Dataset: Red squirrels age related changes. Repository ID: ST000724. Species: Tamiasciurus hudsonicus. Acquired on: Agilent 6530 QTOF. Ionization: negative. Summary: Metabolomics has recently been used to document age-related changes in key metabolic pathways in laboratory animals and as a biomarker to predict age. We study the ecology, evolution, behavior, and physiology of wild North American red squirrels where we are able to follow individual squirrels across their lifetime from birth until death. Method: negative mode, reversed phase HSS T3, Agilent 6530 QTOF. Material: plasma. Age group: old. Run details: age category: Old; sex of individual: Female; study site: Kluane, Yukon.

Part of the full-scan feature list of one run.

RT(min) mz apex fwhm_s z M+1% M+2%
22.43 721.446 2.9e3 2 - - -
22.43 528.301 2.3e3 4 - - -
22.43 639.284 1.7e3 4 - - -
22.44 635.347 5.7e3 2 - - -
22.44 652.295 5.7e3 5 1 48 -
22.44 445.296 3.7e3 3 - - -
22.44 527.259 3.6e3 3 - - -
22.44 748.543 3.3e3 6 - - -
22.44 709.450 3.0e3 2 - - -
22.44 313.272 1.9e3 3 - - -
22.45 906.583 7.9e3 2 1 60 -
22.45 946.670 4.2e3 4 1 61 -
22.45 453.231 3.0e3 2 - - -
22.45 508.251 1.6e3 2 - - -
22.46 447.310 5.1e3 5 1 29 -
22.46 832.514 4.1e3 4 1 49 -
22.46 682.395 3.1e3 5 - - -
22.46 702.340 2.8e3 4 - - -
22.46 783.465 2.0e3 4 - - -
22.46 461.322 2.0e3 13 - - -
22.46 529.252 1.6e3 4 - - -
22.47 535.366 8.5e3 4 1 34 18
22.47 592.361 5.1e3 4 - - -
22.47 594.358 2.3e3 4 - - -
22.47 784.462 1.9e3 4 - - -
22.47 686.386 5.2e3 4 1 45 -
22.47 792.571 3.2e3 2 - - -
22.47 322.180 2.5e3 5 - - -
22.47 735.429 2.4e3 8 - - -
22.47 457.289 2.0e3 5 - - -
22.47 487.328 1.9e3 7 - - -
22.47 915.544 1.6e3 7 - - -
22.48 339.216 8.8e3 3 1 20 -
22.48 367.246 6.1e3 9 - - -
22.48 764.441 4.8e3 13 1 46 -
22.48 788.445 4.3e3 5 1 56 -
22.48 467.334 4.3e3 6 - - -
22.48 608.357 3.9e3 4 - - -
22.48 354.149 3.8e3 4 - - -
22.48 812.464 2.7e3 7 1 53 65
